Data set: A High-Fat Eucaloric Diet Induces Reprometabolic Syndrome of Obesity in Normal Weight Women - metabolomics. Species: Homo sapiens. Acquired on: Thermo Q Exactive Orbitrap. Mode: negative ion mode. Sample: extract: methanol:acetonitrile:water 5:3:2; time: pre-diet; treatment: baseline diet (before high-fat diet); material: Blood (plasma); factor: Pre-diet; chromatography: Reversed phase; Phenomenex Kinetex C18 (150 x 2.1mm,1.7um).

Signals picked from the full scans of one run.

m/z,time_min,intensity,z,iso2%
142.995,1.45,7.5e4,-,-
184.915,1.45,4.9e4,-,-
104.952,1.45,4.6e4,-,-
199.069,1.45,4.2e4,-,-
408.933,1.45,4.1e4,-,-
116.971,1.45,3.7e4,-,-
129.975,1.45,3.3e4,-,-
298.943,1.45,2.8e4,-,-
238.932,1.45,2.3e4,-,-
170.943,1.45,2.1e4,-,-
93.990,1.45,2.1e4,-,-
140.979,1.45,2.0e4,-,-
104.017,1.45,2.0e4,-,-
154.995,1.45,1.7e4,-,-
94.040,1.45,1.7e4,-,-
266.953,1.45,1.7e4,-,-
137.054,1.45,1.6e4,-,-
366.930,1.45,1.5e4,-,-
342.873,1.45,1.5e4,-,-
118.968,1.45,1.4e4,-,-
330.943,1.45,1.3e4,-,-
138.018,1.45,1.3e4,-,-
303.964,1.45,1.2e4,-,-
424.929,1.45,7.8e4,-,-
462.905,1.45,7.6e4,-,-
452.923,1.45,7.5e4,-,-
112.981,1.45,5.5e4,-,-
626.876,1.45,5.0e4,-,-
112.988,1.45,4.9e4,-,-
171.002,1.45,4.8e4,-,-
229.019,1.45,4.2e4,-,-
126.994,1.45,4.2e4,-,-
312.959,1.45,2.7e4,-,-
506.932,1.45,2.3e4,-,-
492.916,1.45,1.8e4,-,-
177.982,1.45,1.4e4,-,-
306.920,1.45,1.2e4,-,-
316.948,1.46,3.2e5,-,-
368.941,1.46,2.1e5,-,-
370.956,1.46,1.8e5,-,-
490.900,1.46,1.2e5,-,-
572.903,1.46,9.7e4,-,-
438.944,1.46,7.8e4,-,-
558.888,1.46,7.6e4,-,-
530.893,1.46,5.9e4,-,-
476.921,1.46,5.0e4,-,-
596.865,1.46,4.4e4,-,-
598.881,1.46,4.1e4,-,-
544.909,1.46,4.1e4,-,-
520.910,1.46,3.9e4,-,-
612.896,1.46,3.4e4,-,-
610.880,1.46,2.9e4,-,-
678.867,1.46,2.8e4,-,-
694.863,1.46,2.7e4,-,-
680.882,1.46,2.4e4,-,-
542.893,1.46,2.1e4,-,-
158.006,1.46,1.9e4,-,-
112.979,1.46,1.8e4,-,-
664.852,1.46,1.6e4,-,-
534.877,1.46,1.6e4,-,-
166.011,1.46,1.5e4,-,-
500.882,1.46,1.3e4,-,-
131.035,1.46,1.3e4,-,-
316.985,1.47,2.6e5,-,-
398.951,1.47,2.1e5,-,-
436.928,1.47,1.5e5,-,-
384.936,1.47,1.4e5,-,-
384.972,1.47,1.3e5,-,-
382.957,1.47,1.2e5,-,-
504.916,1.47,1.2e5,-,-
466.939,1.47,1.2e5,-,-
450.944,1.47,1.0e5,-,-
586.919,1.47,7.4e4,-,-
452.960,1.47,6.8e4,-,-
534.926,1.47,6.7e4,-,-
640.891,1.47,6.5e4,-,-
314.969,1.47,5.8e4,-,-
708.878,1.47,3.2e4,-,-
602.914,1.47,2.8e4,-,-
490.936,1.47,2.6e4,-,-
588.899,1.47,2.1e4,-,-
776.866,1.47,1.9e4,-,-
732.839,1.47,1.6e4,-,-
354.962,1.47,1.5e4,-,-
246.981,1.47,4.3e4,-,-
258.987,1.47,3.5e4,-,-
746.856,1.47,1.9e4,-,-
520.947,1.47,1.9e4,-,-
534.962,1.47,1.8e4,-,-
112.980,1.48,4.8e4,-,-
112.988,1.48,3.4e4,-,-
558.923,1.48,2.3e4,-,-
422.949,1.48,1.9e4,-,-
380.946,1.48,1.9e4,-,-
694.897,1.48,1.4e4,-,-
520.890,1.48,1.3e4,-,-
112.952,1.48,1.2e4,-,-
518.931,1.49,9.6e4,-,-
548.942,1.49,9.4e4,-,-
654.907,1.49,8.0e4,-,-
466.975,1.49,6.3e4,-,-
616.930,1.49,5.5e4,-,-
722.895,1.49,3.3e4,-,-
317.952,1.49,2.4e4,-,-
394.962,1.49,1.9e4,-,-
332.968,1.49,1.6e4,-,-
534.905,1.49,1.5e4,-,-
588.877,1.49,1.3e4,-,-
668.923,1.49,5.1e4,-,-
328.985,1.49,2.4e4,-,-
804.898,1.49,2.4e4,-,-
790.881,1.49,2.2e4,-,-
317.988,1.49,1.9e4,-,-
248.997,1.50,2.2e5,-,-
250.955,1.50,1.5e4,-,-
532.947,1.50,9.7e4,-,-
630.946,1.50,8.5e4,-,-
546.963,1.50,7.9e4,-,-
600.935,1.50,6.8e4,-,-
736.911,1.50,4.7e4,-,-
818.913,1.50,3.0e4,-,-
712.951,1.50,3.0e4,-,-
794.953,1.50,2.6e4,-,-
462.950,1.50,2.6e4,-,-
698.935,1.50,2.5e4,-,-
399.955,1.50,2.3e4,-,-
684.918,1.50,2.1e4,-,-
708.913,1.50,1.5e4,-,-
654.941,1.50,1.5e4,-,-
109.039,1.51,3.8e5,-,-
494.970,1.51,3.7e5,-,-
331.000,1.51,2.8e5,1,-
576.973,1.51,2.4e5,-,-
480.954,1.51,2.2e5,1,-
562.957,1.51,1.8e5,1,-
398.988,1.51,1.5e5,-,-
644.962,1.51,1.2e5,-,-
464.960,1.51,1.0e5,-,-
396.972,1.51,1.0e5,-,-
114.989,1.51,8.2e4,-,-
628.966,1.51,7.9e4,-,-
614.950,1.51,7.5e4,-,-
480.991,1.51,6.5e4,-,-
478.975,1.51,6.5e4,-,-
696.954,1.51,6.5e4,-,-
682.938,1.51,5.8e4,-,-
495.006,1.51,5.2e4,-,-
750.926,1.51,4.9e4,-,-
764.942,1.51,4.9e4,-,-
726.967,1.51,4.9e4,-,-
832.929,1.51,3.6e4,-,-
476.965,1.51,3.6e4,-,-
332.922,1.51,3.0e4,-,-
846.943,1.51,2.9e4,-,-
160.051,1.51,2.3e4,-,-
346.019,1.51,2.3e4,-,-
544.952,1.51,2.3e4,-,-
108.005,1.51,2.1e4,-,-
616.908,1.51,1.9e4,-,-
107.035,1.51,1.8e4,-,-
602.893,1.51,1.5e4,-,-
340.990,1.52,2.5e4,-,-
698.911,1.52,1.7e4,-,-
672.993,1.53,2.0e5,-,-
658.977,1.53,1.7e5,1,-
345.016,1.53,1.7e5,-,-
413.004,1.53,1.3e5,-,-
740.982,1.53,7.7e4,-,-
509.989,1.53,6.8e4,-,-
560.978,1.53,6.4e4,-,-
591.993,1.53,4.8e4,-,-
778.957,1.53,4.2e4,-,-
495.974,1.53,4.0e4,-,-
492.991,1.53,3.7e4,-,-
792.973,1.53,3.7e4,-,-
577.977,1.53,2.8e4,-,-
808.967,1.53,2.4e4,-,-
408.978,1.53,2.3e4,-,-
558.968,1.53,2.3e4,-,-
157.051,1.53,1.5e4,-,-
345.983,1.53,8.8e4,-,-
710.969,1.53,4.7e4,-,-
574.994,1.53,3.4e4,-,-
860.959,1.53,3.0e4,-,-
410.988,1.54,4.4e4,-,-
109.985,1.54,3.7e4,-,-
99.027,1.54,2.3e4,-,-
728.922,1.54,1.9e4,-,-
176.046,1.54,1.5e4,-,-
590.989,1.55,3.1e5,-,-
263.013,1.55,2.0e5,-,-
754.996,1.55,8.5e4,-,-
427.987,1.55,7.2e4,-,-
769.011,1.55,6.8e4,-,-
642.982,1.55,4.2e4,-,-
673.995,1.55,3.4e4,-,-
490.981,1.55,3.1e4,-,-
836.999,1.55,3.0e4,-,-
209.999,1.55,2.1e4,-,-
363.076,1.55,2.0e4,-,-
